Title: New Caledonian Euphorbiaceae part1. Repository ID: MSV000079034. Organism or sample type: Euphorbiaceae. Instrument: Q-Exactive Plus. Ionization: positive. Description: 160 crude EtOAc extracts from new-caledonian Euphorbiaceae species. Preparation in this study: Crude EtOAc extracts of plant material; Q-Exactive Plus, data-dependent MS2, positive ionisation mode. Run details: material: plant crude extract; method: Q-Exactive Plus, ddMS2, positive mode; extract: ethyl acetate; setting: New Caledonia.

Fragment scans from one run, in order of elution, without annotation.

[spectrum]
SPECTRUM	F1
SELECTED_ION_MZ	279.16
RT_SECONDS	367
MZ        Abund
57.0705   4
63.9316   7
81.0705   5
95.0494   4
95.0859   4
149.0232  39
193.1008  8
195.1167  37
206.1084  5
207.1166  6
209.0966  6
209.1322  10
211.1116  73
212.1151  8
218.1088  17
219.1166  28
220.1235  10
221.0966  26
221.1320  39
222.1020  5
222.1361  4
223.1116  100
224.1152  10
231.1164  13
232.1240  7
235.1127  11
235.1479  35
236.1190  18
236.1531  7
237.1272  44
237.1637  17
238.1311  6
246.1400  25
251.1426  12
261.1636  64
262.1673  8

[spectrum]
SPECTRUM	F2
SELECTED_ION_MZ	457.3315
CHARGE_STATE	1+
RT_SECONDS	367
MZ        Abund
55.0548   21
67.0548   19
69.0705   36
81.0703   53
83.0862   34
93.0703   48
95.0859   94
105.0701  30
107.0859  62
109.1014  100
111.0445  46
119.0859  46
121.1014  76
123.1167  40
133.1012  58
135.1167  63
137.0961  35
137.1321  18
139.0751  20
145.1013  40
147.1166  49
149.1326  36
157.1010  19
159.1166  39
161.1324  43
171.1170  32
173.1323  30
175.1477  32
185.1328  23
187.1477  33
189.1640  32
199.1478  19
201.1634  22
203.1799  22
283.2046  20
425.3035  57

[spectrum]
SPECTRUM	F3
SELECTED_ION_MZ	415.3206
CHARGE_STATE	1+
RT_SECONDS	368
MZ        Abund
69.0705   24
71.0496   35
79.0547   23
81.0704   88
83.0496   39
93.0702   50
95.0859   73
105.0704  37
107.0858  59
109.1014  73
111.0443  100
119.0856  53
121.0648  31
121.1014  58
123.1169  41
127.1115  42
133.1013  56
135.1166  75
139.0756  56
145.1012  38
147.1169  65
149.1320  32
157.1012  58
159.1165  54
161.1324  40
163.1120  25
171.1168  46
173.1329  29
175.1121  54
175.1484  27
185.1316  29
187.1482  24
199.1481  23
203.1787  32
397.3115  45
415.3220  58

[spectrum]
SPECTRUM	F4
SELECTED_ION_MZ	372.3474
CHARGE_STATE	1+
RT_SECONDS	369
MZ        Abund
57.0705   3
60.0451   13
65.0966   2
71.0861   2
81.0703   3
95.0859   3
116.1073  5
282.2794  4
283.2630  100
284.2670  10
300.2895  2
310.3094  3

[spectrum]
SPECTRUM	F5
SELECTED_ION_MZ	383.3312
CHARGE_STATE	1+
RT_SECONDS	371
MZ        Abund
63.8827   21
67.0549   23
69.0704   23
79.0548   10
81.0704   66
83.0861   15
85.0653   16
93.0703   35
95.0859   100
105.0702  32
107.0859  55
109.1014  67
119.0857  56
121.1013  72
123.1171  25
133.1013  43
135.1168  48
137.1324  15
145.1007  14
147.1169  49
149.1324  63
159.1168  40
161.1324  77
163.1479  45
173.1325  16
175.1481  51
177.1635  19
187.1479  16
189.1637  25
191.1794  33
201.1633  15
203.1795  26
215.1790  12
217.1951  19
365.3202  14
383.3301  20

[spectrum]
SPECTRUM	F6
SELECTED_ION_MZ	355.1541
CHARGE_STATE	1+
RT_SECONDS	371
MZ        Abund
55.0549   4
57.0705   4
67.0549   10
69.0704   8
81.0703   14
83.0861   7
93.0703   4
95.0859   17
97.1013   4
107.0856  6
109.1014  8
119.0856  4
121.1012  7
123.1169  6
133.1010  4
135.0439  4
135.1169  4
147.0440  16
149.0233  7
149.1324  4
161.1318  4
173.0961  16
237.0906  4
237.1269  6
265.0858  6
265.1219  23
282.0886  17
293.1170  13
295.0962  100
295.1324  40
296.1029  27
296.1361  4
297.1071  7
308.1037  8
308.9001  10
323.1279  17

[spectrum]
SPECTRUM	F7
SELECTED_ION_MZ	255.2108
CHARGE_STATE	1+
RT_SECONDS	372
MZ        Abund
55.0550   3
57.0706   3
69.0705   5
72.0814   3
81.0704   10
83.0861   3
93.0703   6
95.0859   14
105.0702  8
107.0858  12
109.1015  12
119.0856  9
121.1013  7
123.1169  7
131.0857  8
133.1012  12
135.1169  4
143.0856  7
145.1012  14
147.1168  15
149.1322  3
157.1012  18
159.1168  20
161.1325  10
163.1480  2
171.1168  17
173.1325  11
175.1481  5
185.1325  24
186.1362  3
187.1479  3
199.1482  38
200.1523  5
213.1637  17
227.1792  10
255.2107  100

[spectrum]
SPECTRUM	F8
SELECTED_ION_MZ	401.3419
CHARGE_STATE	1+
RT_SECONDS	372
MZ        Abund
57.0706   17
64.0835   15
67.0548   12
69.0705   17
71.0862   11
81.0704   50
83.0858   12
85.0653   61
93.0702   33
95.0859   95
97.1016   11
105.0703  24
107.0858  59
109.1014  55
111.0807  14
119.0857  47
121.1013  62
123.1170  32
133.1013  33
135.1169  63
137.1325  13
145.1014  12
147.1167  37
149.1325  47
159.1164  18
161.1323  69
163.1481  52
175.1480  32
177.1635  13
179.1432  24
187.1481  10
189.1639  34
191.1792  42
203.1795  17
207.1743  17
283.2631  100

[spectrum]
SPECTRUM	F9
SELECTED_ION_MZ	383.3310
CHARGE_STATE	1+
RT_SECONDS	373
MZ        Abund
67.0549   11
69.0705   20
81.0704   73
83.0860   14
85.0653   14
93.0703   38
95.0859   100
105.0701  45
107.0858  62
109.1014  57
119.0857  78
121.1013  70
123.1169  29
133.1012  48
135.1169  58
137.1324  14
145.1012  14
147.1168  45
149.1325  60
159.1168  26
161.1324  69
162.1358  13
163.1481  39
173.1324  16
175.1481  48
177.1637  13
187.1481  16
189.1638  24
191.1794  65
192.1828  15
201.1638  15
203.1794  23
215.1794  11
217.1948  12
257.2262  12
383.3314  14

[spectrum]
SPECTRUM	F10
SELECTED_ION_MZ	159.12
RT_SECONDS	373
MZ        Abund
55.9351   7
76.9335   23
90.9482   2
94.9440   9
102.0916  2
105.0702  3
117.0702  3
117.9598  72
118.9595  2
118.9690  2
119.0858  2
125.0027  2
125.9610  1
128.9509  9
131.0856  7
135.9457  5
135.9702  16
144.0934  8
146.9612  4
153.9560  2
159.1169  100

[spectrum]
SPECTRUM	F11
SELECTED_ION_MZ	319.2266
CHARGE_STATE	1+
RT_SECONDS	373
MZ        Abund
64.0093   4
64.0130   8
67.0548   4
69.0704   3
79.0547   7
81.0704   100
82.0739   3
83.0860   5
93.0704   8
95.0860   7
107.0858  14
109.0653  6
109.1014  7
111.0805  4
119.0860  6
121.1012  5
123.1167  3
125.0963  15
135.1168  16
147.1171  3
151.1120  6
161.1323  7
163.1481  29
173.1328  3
192.1505  3
255.2107  6
273.2207  6

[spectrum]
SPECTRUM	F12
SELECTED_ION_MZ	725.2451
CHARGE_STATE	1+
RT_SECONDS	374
MZ        Abund
71.0497   4
75.0447   9
119.0492  4
151.0755  3
163.0391  7
179.0701  7
361.0707  6
377.1019  5
379.0807  11
393.0969  34
394.1013  4
411.1072  4
439.1021  7
453.1336  12
455.1365  3
471.1427  16
472.1456  3
481.1301  3
485.1599  62
486.1618  10
499.1349  4
503.1711  30
504.1709  5
513.1545  16
514.1597  3
531.1658  18
532.1696  3
535.1989  3
545.1814  42
546.1846  9
563.1917  100
564.1953  19
573.1754  4
581.2036  3
591.1851  4
605.2032  10

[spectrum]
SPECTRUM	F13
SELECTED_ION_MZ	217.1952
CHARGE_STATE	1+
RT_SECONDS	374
MZ        Abund
55.0549   3
57.0705   3
67.0548   8
69.0705   21
79.0547   3
81.0703   29
83.0860   9
91.0546   6
93.0703   14
95.0860   54
105.0702  29
107.0858  38
109.1014  70
119.0857  43
121.1014  33
122.1047  2
123.1169  33
131.0853  2
133.1013  37
135.1168  18
137.1325  5
145.1009  2
147.1168  58
148.1198  5
149.1326  5
157.1011  5
159.1169  12
161.1324  72
162.1361  5
171.1167  12
173.1324  5
174.1369  2
175.1482  16
189.1638  7
199.1482  4
217.1950  100

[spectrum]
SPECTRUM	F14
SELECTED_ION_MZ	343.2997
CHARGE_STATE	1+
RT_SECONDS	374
MZ        Abund
67.0548   13
69.0705   18
81.0704   78
83.0861   12
85.0653   21
93.0703   28
95.0859   100
105.0701  15
107.0859  48
109.1015  68
113.0961  11
119.0857  29
121.1013  47
123.1169  48
133.1012  28
135.1168  50
137.1325  53
145.1010  22
147.1168  51
149.1325  34
159.1169  26
161.1324  22
163.1482  32
173.1327  20
175.1479  20
177.1641  15
187.1483  18
189.1637  24
191.1794  10
201.1637  21
203.1792  16
215.1795  15
240.2323  11
283.2639  29
325.2889  26
343.2984  18

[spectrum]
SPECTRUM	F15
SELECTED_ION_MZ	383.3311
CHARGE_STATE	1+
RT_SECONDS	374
MZ        Abund
63.9611   31
67.0548   14
69.0704   12
81.0704   56
93.0703   30
95.0860   100
105.0702  36
107.0858  55
109.1014  54
119.0858  68
121.1013  64
123.1169  23
133.1014  40
135.1169  57
137.1329  17
145.1012  11
147.1169  48
149.1326  55
157.0416  21
159.1167  21
161.1324  63
163.1480  39
173.1328  15
175.1483  53
177.1636  11
187.1481  13
189.1638  26
191.1794  63
201.1638  13
203.1792  18
215.1792  15
217.1957  14
257.2267  14
319.0729  12
365.3193  13
383.3325  21

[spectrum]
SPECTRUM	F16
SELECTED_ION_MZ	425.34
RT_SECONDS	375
MZ        Abund
55.0549   16
67.0549   14
69.0705   46
71.0861   24
81.0704   42
83.0497   10
83.0860   14
93.0702   29
95.0859   46
97.0652   35
97.1015   24
105.0701  11
107.0859  42
109.1014  79
111.1171  12
119.0857  18
121.1013  48
123.1170  92
133.1013  25
135.1169  31
145.1009  10
147.1169  28
149.1325  100
159.1169  15
161.1326  30
163.1480  16
167.1430  58
173.1325  10
175.1479  12
189.1637  12
191.1795  11
203.1795  24
217.1952  20
283.2058  20
285.2201  11
309.2212  17

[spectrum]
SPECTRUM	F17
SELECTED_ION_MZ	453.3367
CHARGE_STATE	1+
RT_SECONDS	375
MZ        Abund
55.0550   28
63.9287   43
69.0705   69
81.0704   48
93.0703   37
95.0859   83
97.1017   50
105.0702  35
107.0859  81
109.1015  69
119.0858  59
121.1013  89
123.1169  53
131.0856  28
133.1012  59
135.1168  48
145.1011  60
147.1168  56
149.0960  30
149.1324  31
157.1013  35
159.1168  62
161.1325  47
171.1168  87
173.1325  64
185.1328  25
187.1482  33
197.1325  36
199.1480  28
213.1634  27
225.1639  30
227.1791  24
239.1801  27
265.1946  27
283.2057  100
435.3262  35

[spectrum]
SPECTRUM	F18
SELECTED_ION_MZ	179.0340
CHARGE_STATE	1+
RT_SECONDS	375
MZ        Abund
67.0548   1
81.0704   1
84.9380   1
95.0859   1
96.9380   2
102.9485  2
107.0858  1
109.1015  1
114.9484  1
116.9721  1
118.9430  1
119.0859  1
121.1012  1
123.0441  1
126.9722  2
128.9510  1
132.9587  2
134.9561  1
137.9639  2
140.9513  1
141.9592  1
142.9678  1
150.9514  1
151.0385  1
155.9747  8
156.9754  1
161.1323  1
177.0182  16
179.0339  100

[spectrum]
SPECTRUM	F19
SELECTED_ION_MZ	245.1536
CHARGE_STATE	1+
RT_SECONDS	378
MZ        Abund
55.0548   2
71.0134   66
81.0340   2
81.0704   5
93.0702   3
95.0859   8
105.0702  20
107.0859  6
109.0651  2
119.0857  100
120.0890  7
121.1014  3
131.0855  2
133.1012  5
135.1168  2
143.0855  17
145.1014  4
147.1168  82
148.1201  8
157.1012  7
159.1163  4
163.1115  3
171.0803  3
171.1166  3
173.1325  10
175.1481  32
176.1514  5
185.0959  3
199.1480  14
200.1515  2
217.1587  4
227.1429  14
228.1467  2
245.1539  8

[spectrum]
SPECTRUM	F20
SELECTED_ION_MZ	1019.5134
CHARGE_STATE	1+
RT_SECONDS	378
MZ        Abund
147.1168  4
175.1486  2
215.1042  9
267.1355  14
277.1046  6
285.1460  5
341.1720  5
521.2512  100
522.2546  14

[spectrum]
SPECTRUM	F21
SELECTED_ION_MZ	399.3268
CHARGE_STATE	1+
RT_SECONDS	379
MZ        Abund
55.0549   9
57.0706   8
67.0549   10
69.0705   17
71.0862   8
81.0704   45
83.0861   10
93.0703   22
95.0860   100
97.1015   9
101.0601  13
105.0703  13
107.0859  40
109.1015  46
119.0857  24
121.1014  53
123.1170  20
133.1013  24
135.1169  60
137.1327  13
147.1168  33
149.1326  43
159.1170  17
161.1325  23
163.1483  19
173.1326  13
175.1481  15
177.1274  21
189.1637  16
191.1433  14
191.1795  71
195.1383  15
203.1798  20
209.1534  8
217.1951  18
296.2950  9

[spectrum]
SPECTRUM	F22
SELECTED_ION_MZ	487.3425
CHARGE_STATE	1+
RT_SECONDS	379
MZ        Abund
55.0549   11
69.0704   14
71.0862   41
81.0703   16
83.0861   11
93.0703   14
95.0858   22
105.0704  11
107.0858  22
109.1016  18
119.0855  22
121.1014  23
123.1168  16
127.1119  13
131.0859  12
133.1014  18
135.1169  12
145.1014  26
147.1169  27
157.1012  12
159.1169  18
171.1169  16
173.1324  21
185.1326  12
187.1482  12
195.1172  12
197.1335  11
199.1487  13
209.1329  13
211.1480  13
223.1485  12
265.1953  17
283.2057  33
301.2165  100
302.2198  15
427.2847  17

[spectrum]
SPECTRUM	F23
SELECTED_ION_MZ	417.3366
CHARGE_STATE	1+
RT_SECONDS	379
MZ        Abund
67.0547   11
81.0704   43
83.0859   12
93.0703   26
95.0859   100
98.0967   13
105.0702  22
107.0858  58
109.1015  58
119.0857  40
121.1013  70
123.1169  27
133.1013  35
135.1168  81
145.1009  16
147.1167  46
149.1326  39
159.1169  41
161.1324  40
163.1118  11
163.1479  40
171.1166  14
173.1327  13
175.1478  24
177.1274  35
177.1636  12
179.1428  15
189.1638  17
191.1794  48
195.1381  33
203.1793  32
217.1953  13
283.2630  18
292.1680  25
297.2785  20
399.3234  14

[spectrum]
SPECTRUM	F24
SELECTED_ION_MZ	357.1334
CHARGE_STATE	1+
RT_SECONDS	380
MZ        Abund
81.0705   3
109.0651  3
119.0492  5
123.0441  28
135.0441  3
147.0439  31
161.0599  4
163.0389  8
163.0752  21
165.0546  11
187.0753  6
193.0859  3
205.0858  100
206.0894  7
207.0645  3
235.0962  3

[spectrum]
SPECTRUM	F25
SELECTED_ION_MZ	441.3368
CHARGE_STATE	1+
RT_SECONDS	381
MZ        Abund
55.0549   5
57.0705   4
69.0705   8
81.0704   11
83.0860   9
93.0700   6
95.0859   16
97.1016   11
105.0701  6
107.0858  12
109.1014  18
119.0855  8
121.1013  14
123.1169  8
133.1012  10
135.1167  7
137.1322  3
145.1011  9
147.1167  23
149.1327  6
159.1169  11
161.1323  10
163.1481  4
173.1327  7
175.1480  4
189.1635  3
201.1639  4
255.2112  4
265.1945  5
267.2106  5
283.2055  100
284.2093  15
285.2210  5
297.2217  5
340.3207  4
395.3312  10

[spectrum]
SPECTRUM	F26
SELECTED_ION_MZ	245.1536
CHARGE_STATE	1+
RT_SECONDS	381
MZ        Abund
71.0133   58
81.0704   8
93.0705   7
95.0857   12
105.0702  22
107.0858  10
109.1018  4
116.9720  3
117.9597  6
118.9675  8
119.0857  88
120.0892  6
121.1013  7
133.1015  4
135.1168  3
143.0855  16
145.1014  3
147.1168  100
148.1199  9
157.1012  11
159.1170  9
171.0796  3
171.1167  4
173.1326  9
175.1481  38
185.0968  3
185.1337  3
189.1638  4
199.1484  19
212.8796  10
227.1426  11
230.8904  7
234.8999  3
235.8957  9
240.8746  9
245.1541  8

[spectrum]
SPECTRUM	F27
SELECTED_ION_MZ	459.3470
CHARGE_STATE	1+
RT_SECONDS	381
MZ        Abund
55.0549   7
69.0705   11
81.0703   15
83.0861   13
93.0704   9
95.0858   22
97.1017   10
107.0859  18
109.1014  21
119.0857  12
121.1014  18
123.1170  12
133.1009  8
135.1169  11
145.1014  9
147.1167  25
149.1326  10
159.1168  10
161.1329  11
163.1481  6
171.1169  6
173.1326  10
175.1485  5
185.1323  5
189.1640  5
191.1796  6
199.1483  6
201.1642  5
225.1640  6
265.1949  5
275.1277  5
283.2059  10
301.2160  100
302.2194  15
315.2323  6
413.3406  6

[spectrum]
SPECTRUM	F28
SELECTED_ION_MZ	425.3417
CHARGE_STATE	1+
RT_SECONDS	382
MZ        Abund
55.0549   15
69.0704   56
71.0861   23
81.0703   55
83.0860   22
93.0702   29
95.0859   77
97.0651   27
97.1015   28
105.0702  17
107.0858  54
109.1014  73
119.0858  33
121.1012  55
123.1169  90
133.1013  31
135.1169  41
137.1324  38
145.1010  16
147.1167  40
149.1324  100
159.1167  22
161.1323  34
163.1480  24
167.1429  47
171.1168  14
173.1322  15
175.1480  24
177.1637  14
187.1484  17
189.1635  21
191.1792  24
201.1634  15
203.1795  18
217.1949  17
283.2057  18

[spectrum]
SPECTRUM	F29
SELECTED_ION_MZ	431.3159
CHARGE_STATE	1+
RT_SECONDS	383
MZ        Abund
69.0705   38
81.0703   37
83.0861   28
85.0654   17
93.0705   32
95.0859   78
97.0651   17
97.1018   17
99.0445   27
101.0602  17
105.0701  16
107.0859  88
109.1014  77
119.0859  45
121.1012  86
123.1170  26
133.1013  66
135.0803  17
135.1169  100
145.1012  21
147.1168  68
149.0963  27
149.1326  27
159.1165  21
161.1322  29
163.1119  27
167.1065  25
175.1123  19
175.1481  18
177.1275  56
179.1065  24
181.1226  32
189.1270  19
193.1224  21
195.1381  51
207.1380  21

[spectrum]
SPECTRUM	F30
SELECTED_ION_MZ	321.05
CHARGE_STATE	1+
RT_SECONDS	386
MZ        Abund
278.0345  2
286.0828  1
306.0292  11
307.0314  1
321.0528  100

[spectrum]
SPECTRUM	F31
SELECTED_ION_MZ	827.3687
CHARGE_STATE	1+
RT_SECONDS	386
MZ        Abund
69.0341   5
195.0628  52
196.0669  2
209.0785  21
211.0938  4
281.0994  100
282.1033  8
295.1151  38
296.1186  3
297.1307  16
367.1362  47
368.1395  5
381.1521  27
382.1548  3
383.1677  12
453.1729  18
467.1884  16
469.2043  7
539.2106  4
553.2250  7
555.2411  3
639.2614  2

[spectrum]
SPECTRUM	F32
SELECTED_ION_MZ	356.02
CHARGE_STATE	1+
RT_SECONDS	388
MZ        Abund
291.0418  6
293.0392  2
302.0343  7
303.0366  2
304.0313  2
305.0216  3
311.9952  14
312.9991  4
313.9926  10
319.0364  2
320.0444  21
321.0479  6
322.0420  6
339.9903  38
340.9940  12
341.9874  31
356.0170  100

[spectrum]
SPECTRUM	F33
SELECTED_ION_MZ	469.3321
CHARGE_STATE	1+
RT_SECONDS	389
MZ        Abund
71.0495   8
71.0861   32
81.0706   19
83.0860   12
93.0704   17
95.0859   25
105.0703  9
107.0858  24
109.1014  25
119.0859  14
121.1014  23
123.1167  9
133.1013  15
135.1167  13
145.1010  20
147.1167  21
149.0963  9
157.1015  11
159.1167  24
161.1327  13
171.1167  20
173.1327  14
175.1480  10
183.1172  10
185.1330  9
197.1328  15
199.1475  17
209.1324  10
211.1482  11
265.1949  10
283.2057  100
284.2086  16
309.2211  12
319.2058  9
409.2728  13
451.3208  9

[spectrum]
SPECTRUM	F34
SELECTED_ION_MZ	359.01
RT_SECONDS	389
MZ        Abund
63.9288   3
91.0547   2
268.2999  1
293.0402  1
304.0314  2
307.0175  1
314.9960  2
315.9897  5
321.0468  1
322.0420  6
323.0452  2
342.9905  7
343.9843  14
344.9881  1
359.0082  100

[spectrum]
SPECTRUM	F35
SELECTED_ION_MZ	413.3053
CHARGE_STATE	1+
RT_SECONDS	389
MZ        Abund
81.0704   36
93.0703   49
95.0858   43
99.0444   60
105.0700  17
107.0857  65
109.1015  31
119.0856  32
121.1012  46
123.1169  17
125.0965  18
133.1012  49
135.0808  14
135.1167  41
145.1009  28
147.1166  31
149.1322  18
159.1167  33
161.0958  12
161.1321  26
173.1324  23
175.1117  16
175.1481  24
177.1273  16
187.1481  27
189.1275  12
193.1222  18
201.1638  35
203.1424  13
221.1536  12
265.1952  12
283.2051  12
301.2159  100
302.2207  16
395.2959  17
413.3059  19

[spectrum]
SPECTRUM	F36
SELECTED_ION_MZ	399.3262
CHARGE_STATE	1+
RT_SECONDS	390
MZ        Abund
57.0707   13
60.0451   6
67.0547   11
69.0705   16
71.0861   10
81.0704   64
83.0860   14
93.0704   9
95.0859   100
97.1018   9
107.0857  20
109.1015  49
119.0858  10
121.1014  22
123.1170  44
133.1014  12
135.1168  28
137.1325  99
147.1168  18
149.1327  18
159.1169  11
161.1323  16
163.1480  8
173.1325  18
175.1483  15
179.1798  7
187.1484  7
189.1640  6
191.1793  9
201.1643  10
203.1792  18
215.1794  9
219.1377  9
229.1948  9
296.2949  10
353.3215  6

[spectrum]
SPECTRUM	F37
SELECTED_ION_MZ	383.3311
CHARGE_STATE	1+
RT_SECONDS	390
MZ        Abund
55.0548   10
67.0548   16
69.0704   17
81.0704   63
83.0859   11
85.0653   20
91.0543   8
93.0703   33
95.0859   100
105.0701  52
107.0858  53
109.1015  56
119.0857  92
121.1013  73
123.1170  21
133.1013  64
135.1168  50
137.1324  12
145.1012  19
147.1168  42
149.1324  52
159.1169  35
161.1325  76
163.1480  37
173.1324  17
175.1481  79
176.1515  8
177.1637  9
179.1434  13
187.1482  17
189.1640  33
191.1792  53
201.1638  9
203.1797  17
215.1794  8
217.1951  11

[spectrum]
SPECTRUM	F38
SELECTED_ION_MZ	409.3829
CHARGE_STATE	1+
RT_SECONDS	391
MZ        Abund
55.0548   8
57.0706   7
63.9592   13
67.0548   12
69.0704   29
79.0548   6
81.0703   55
83.0859   17
93.0702   22
95.0859   100
97.1014   15
105.0702  10
107.0858  47
109.1013  95
111.1170  11
119.0855  18
121.1012  56
123.1168  47
133.1011  14
135.1168  48
137.1325  20
147.1167  23
149.1323  62
159.1168  14
161.1322  25
163.1480  53
173.1324  6
175.1479  16
177.1636  14
187.1478  9
189.1636  16
191.1792  57
203.1794  15
215.1797  6
217.1949  22
219.2110  6

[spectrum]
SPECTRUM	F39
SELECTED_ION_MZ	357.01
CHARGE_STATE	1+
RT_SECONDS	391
MZ        Abund
123.0442  6
147.0439  6
161.0601  1
163.0390  1
163.0754  4
165.0540  3
187.0755  2
205.0858  21
206.0893  1
235.0965  1
291.0410  1
293.0386  1
302.0333  1
304.0291  1
313.9921  4
320.0445  4
321.0458  1
322.0419  3
340.9932  2
341.9870  14
342.9900  2
357.0105  100

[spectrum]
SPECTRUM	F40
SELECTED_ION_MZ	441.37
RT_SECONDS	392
MZ        Abund
57.0707   18
63.9690   28
69.0705   32
71.0863   16
81.0704   57
83.0861   23
93.0702   30
95.0860   100
97.1017   17
105.0703  32
107.0859  70
109.1015  76
119.0858  47
121.0647  19
121.1014  73
123.1170  45
133.1014  48
135.1169  64
137.1326  24
145.1012  30
147.1170  51
149.1326  48
159.1170  42
161.1326  50
163.1483  33
173.1323  28
175.1485  37
177.1643  17
187.1484  27
189.1637  38
191.1795  32
201.1643  25
203.1802  19
205.1599  15
215.1794  25
217.1952  15
